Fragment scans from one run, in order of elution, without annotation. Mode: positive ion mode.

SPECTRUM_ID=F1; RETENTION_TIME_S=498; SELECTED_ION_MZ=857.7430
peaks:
261.1973:39 280.2663:61 299.2348:992 299.7347:143
438.8610:1000 439.3633:333 549.3762:64 550.3709:72
577.3499:44 577.3691:44 578.3260:59 578.3730:161
578.4854:529 578.9758:44 579.0005:162 718.1204:49
839.5516:159
//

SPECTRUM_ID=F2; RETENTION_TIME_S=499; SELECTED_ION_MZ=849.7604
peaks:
95.0835:36 291.2453:165 430.8772:502 431.3757:70
431.4011:31 570.3781:125 570.5018:1000 571.0073:248
//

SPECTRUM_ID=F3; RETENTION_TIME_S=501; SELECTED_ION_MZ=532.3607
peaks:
107.0902:53 119.0853:149 121.1007:75 133.1012:49
135.1184:159 149.1307:105 161.1334:44 177.1629:194
187.1482:211 199.1464:48 201.1587:97 203.1817:110
205.1052:74 280.2649:201 363.2968:98 363.3144:130
423.3234:1000 451.3214:73 469.3220:149 469.3603:111
515.3392:39 532.3581:119
//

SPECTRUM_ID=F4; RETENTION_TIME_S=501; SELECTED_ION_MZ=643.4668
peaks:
263.2286:42 302.2390:161 302.2511:267 316.1840:51
318.2120:326 354.2726:48 364.2173:1000 625.4559:64
643.4664:49
//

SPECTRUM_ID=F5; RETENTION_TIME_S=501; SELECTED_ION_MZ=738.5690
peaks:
107.0851:32 125.1319:44 191.1010:42 219.2152:45
315.2325:1000 333.2469:227 441.3383:94 459.2688:46
459.3105:339 703.4613:57 721.5267:48
//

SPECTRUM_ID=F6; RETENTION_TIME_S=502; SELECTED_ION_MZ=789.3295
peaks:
81.0683:128 83.0854:70 95.0834:139 245.2233:75
247.2313:60 263.2354:124 264.2412:124 282.2594:112
311.0506:92 311.0677:151 313.0758:68 313.1058:68
325.0670:103 337.0619:53 365.0947:91 367.1145:536
367.1375:146 393.1317:132 395.1437:76 423.2148:118
449.2014:542 659.1959:171 677.1895:298 677.2546:50
715.2574:663 733.2391:412 733.2737:616 789.3192:1000
//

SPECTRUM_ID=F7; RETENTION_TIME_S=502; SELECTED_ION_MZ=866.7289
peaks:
167.1399:38 198.0446:41 226.0721:44 263.1684:32
263.2371:79 279.2556:130 280.2578:114 307.2215:213
307.7221:102 308.2214:128 336.1676:36 336.1863:205
337.1900:1000 338.1908:143 446.8470:82 447.3544:103
447.8543:636 448.3469:247 587.4042:71 587.4713:448
587.9803:283 606.5690:48
//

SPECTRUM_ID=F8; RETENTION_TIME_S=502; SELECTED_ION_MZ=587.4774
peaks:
81.0722:38 109.1070:55 123.1134:58 126.0907:71
151.1485:52 164.1531:40 170.0137:54 184.0271:57
212.0559:61 240.0902:130 302.2467:1000 307.2167:111
308.2301:55 308.2578:83 331.1600:57 336.1826:135
337.1874:730 338.1973:77
//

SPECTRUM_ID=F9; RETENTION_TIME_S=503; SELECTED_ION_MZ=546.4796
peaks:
69.0732:57 80.0528:31 93.0677:33 95.0867:318
121.0645:75 123.1191:114 133.1010:40 147.1169:42
149.1316:42 161.1317:87 177.1104:137 239.1503:106
245.2324:107 256.2604:274 263.2393:1000 280.2654:459
403.2303:69 529.3774:395
//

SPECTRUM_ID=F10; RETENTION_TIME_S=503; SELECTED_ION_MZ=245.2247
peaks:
41.0458:131 55.0558:133 65.0386:93 67.0565:464
69.0678:90 77.0391:235 79.0537:725 81.0698:482
83.0864:94 91.0550:1000 93.0698:665 95.0847:385
103.0546:130 105.0689:670 107.0848:329 117.0672:111
119.0845:570 121.1010:183 131.0842:95 133.0992:508
135.1153:208 147.1161:279 149.1340:250 161.1321:348
163.1475:146 175.1451:195 203.1786:91 245.2235:924
//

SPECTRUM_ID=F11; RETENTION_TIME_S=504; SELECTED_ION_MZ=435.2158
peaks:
143.0886:87 161.0933:53 167.0680:101 171.0779:339
189.0886:862 191.0679:172 191.0835:72 198.0657:59
213.0888:91 231.1776:32 235.1279:406 287.1070:71
351.1278:303 379.1497:1000 379.1830:61
//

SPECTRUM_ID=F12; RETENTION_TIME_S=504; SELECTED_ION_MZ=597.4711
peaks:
147.1212:39 264.2512:164 290.2651:55 318.2228:1000
//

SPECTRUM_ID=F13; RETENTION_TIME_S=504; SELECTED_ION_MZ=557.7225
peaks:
67.0540:72 81.0698:40 83.0893:100 91.0575:210
119.0852:96 121.0958:97 145.1051:106 147.1197:107
149.0219:269 156.1402:220 165.1277:113 165.1685:57
177.1595:59 196.1662:247 205.0877:284 245.2281:517
261.2173:178 263.2353:1000 278.2426:661 279.1527:147
280.2639:479
//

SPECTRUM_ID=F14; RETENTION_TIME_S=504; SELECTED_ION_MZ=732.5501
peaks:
109.1030:41 119.0867:43 125.0996:44 135.1204:92
137.1326:116 156.1305:74 190.0942:82 236.0741:61
245.2257:371 263.2373:561 280.2652:741 333.1762:324
379.1502:1000 380.1569:693 393.2358:39 407.3000:159
417.3793:81 435.2136:721 435.2908:82 435.3486:103
435.3665:206 436.2164:495 436.2412:289 453.2953:505
453.3419:778 573.4310:189 612.4556:98 672.3805:51
//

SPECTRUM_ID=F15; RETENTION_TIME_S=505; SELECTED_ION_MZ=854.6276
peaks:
239.2379:89 245.2281:248 263.2371:444 263.2509:93
280.2625:1000 281.2612:266 313.2716:790 313.2912:191
314.2769:434 331.2841:589 407.3023:87 407.3432:131
417.3220:132 435.3238:601 453.3413:965 539.2858:217
540.2841:151 540.2939:167 555.2971:203 556.2827:204
557.3059:102 575.2369:173 575.3247:760 575.3685:276
577.5234:104 801.5612:81 837.6301:208 854.6182:799
//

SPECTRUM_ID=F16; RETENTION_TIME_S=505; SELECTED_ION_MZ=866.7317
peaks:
135.1191:33 262.2294:101 279.2577:95 280.2633:92
307.2206:115 307.7201:32 308.2237:76 336.1859:236
337.1893:1000 338.1922:79 447.8502:390 448.3465:121
587.3076:70 587.4742:612 587.9788:81 727.1020:55
727.5887:41 727.6071:70
//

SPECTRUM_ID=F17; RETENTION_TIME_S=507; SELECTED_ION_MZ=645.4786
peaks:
79.0537:12 95.0848:51 125.0960:59 161.1270:17
220.1418:58 264.1511:64 278.1243:44 303.2298:80
318.2515:70 348.2099:171 350.2288:25 365.2255:25
365.2660:75 366.2301:125 366.2533:100 645.4849:1000
//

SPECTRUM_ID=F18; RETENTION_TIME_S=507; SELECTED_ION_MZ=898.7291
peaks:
137.1355:41 275.2697:58 302.2566:152 338.2133:209
339.2188:233 340.2038:925 343.3337:146 361.3482:249
377.3920:76 385.3695:34 385.3903:51 395.3723:174
395.3831:122 403.3970:412 409.4030:44 421.3972:797
439.3812:37 439.4073:339 439.4334:128 457.4241:1000
601.4330:150 602.4397:43 618.4741:239 619.3534:43
619.4180:261 619.4675:942 619.4997:272 845.5869:76
//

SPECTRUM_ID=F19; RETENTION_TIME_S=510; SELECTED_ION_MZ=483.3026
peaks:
71.0499:16 104.1047:10 165.0666:12 328.2798:52
333.1678:140 334.1883:70 357.2323:181 357.2489:82
447.4070:122 483.3086:1000
//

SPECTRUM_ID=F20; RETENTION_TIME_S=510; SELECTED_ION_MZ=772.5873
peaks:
95.0877:36 109.1008:42 147.1177:35 239.2400:203
245.2228:91 257.2541:99 280.2628:134 312.2778:39
313.2740:1000 330.2955:160 331.2836:887 331.3100:106
421.1746:45 493.3319:146 493.3790:65
//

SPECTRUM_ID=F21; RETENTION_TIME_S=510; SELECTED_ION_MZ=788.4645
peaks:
145.0491:39 257.2537:104 302.2368:225 302.2515:84
313.2827:200 330.3046:88 411.3060:586 411.3223:294
429.3211:1000 429.3380:251 447.3172:103 509.3019:73
509.3338:182 509.3720:146 609.3798:320 735.5260:219
753.5451:44 788.4630:182
//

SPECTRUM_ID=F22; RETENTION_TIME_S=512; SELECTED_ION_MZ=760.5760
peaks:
71.0889:13 85.1027:7 87.0460:21 89.0623:86
133.0958:70 197.2333:21 302.2469:53 384.3176:45
384.3293:15 401.3539:91 481.3063:100 481.3323:200
547.3126:142 665.5880:20 707.5612:40 743.5277:166
743.5748:21 760.5789:1000
//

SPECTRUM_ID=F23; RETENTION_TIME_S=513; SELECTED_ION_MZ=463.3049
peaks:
81.0684:105 117.0321:84 121.1023:171 123.1220:173
145.0259:561 149.0593:142 165.0835:300 177.0534:928
207.0314:112 231.1375:39 428.3420:671 463.3001:1000
//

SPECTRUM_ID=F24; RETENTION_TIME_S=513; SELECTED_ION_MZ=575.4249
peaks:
84.0882:126 89.0607:43 109.1041:96 123.1197:101
149.0219:223 279.1663:382 296.2536:315 313.2668:243
314.2929:486 332.2879:1000
//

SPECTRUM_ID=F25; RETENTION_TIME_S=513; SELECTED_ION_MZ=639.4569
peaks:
81.0682:139 99.0451:307 135.1160:179 136.0729:809
183.1401:209 263.2439:1000 360.2943:878 399.2053:616
639.4583:779
//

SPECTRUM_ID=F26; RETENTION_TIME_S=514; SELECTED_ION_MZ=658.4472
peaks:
145.0649:107 167.0999:115 185.1176:143 237.1504:350
269.1604:100 269.1780:191 302.2424:135 317.3042:326
333.1898:182 335.2174:254 349.2414:270 367.2448:255
378.2646:97 379.2354:173 379.3046:108 381.2563:152
559.3655:341 559.3828:131 587.4500:202 591.3856:756
609.4041:1000 623.4510:152 623.4839:97 640.4983:112
640.5668:98 640.5948:112 641.4477:225 658.4496:968
//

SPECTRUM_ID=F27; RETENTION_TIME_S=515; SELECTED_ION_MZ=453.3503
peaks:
80.0517:84 89.0615:74 90.0620:15 93.0685:30
109.1043:82 119.0857:103 123.1160:17 133.0896:54
185.1375:21 240.1463:73 435.3229:65 453.3567:1000
//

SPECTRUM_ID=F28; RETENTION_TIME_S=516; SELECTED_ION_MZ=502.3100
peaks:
45.0369:31 81.0681:31 83.0872:84 85.1043:32
95.0879:45 99.1163:34 109.1021:36 123.1193:76
213.1084:67 217.1991:51 312.2965:81 313.2728:1000
335.2697:63 359.2077:163 449.2655:49 467.3436:50
485.3373:101
//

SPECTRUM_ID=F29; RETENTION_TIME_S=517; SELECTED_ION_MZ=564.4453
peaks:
335.3335:38 345.3182:53 363.3240:109 381.3384:123
437.3613:251 455.3733:155 511.4079:90 529.4107:1000
//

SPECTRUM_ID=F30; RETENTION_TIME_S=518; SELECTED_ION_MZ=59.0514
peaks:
41.0430:87 42.0125:123 43.0207:1000 44.0284:46
//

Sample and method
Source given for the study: unidentified soil organisms
Mass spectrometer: TripleTOF 5600
This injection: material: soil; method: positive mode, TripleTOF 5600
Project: Nitrogen deposition soil samples
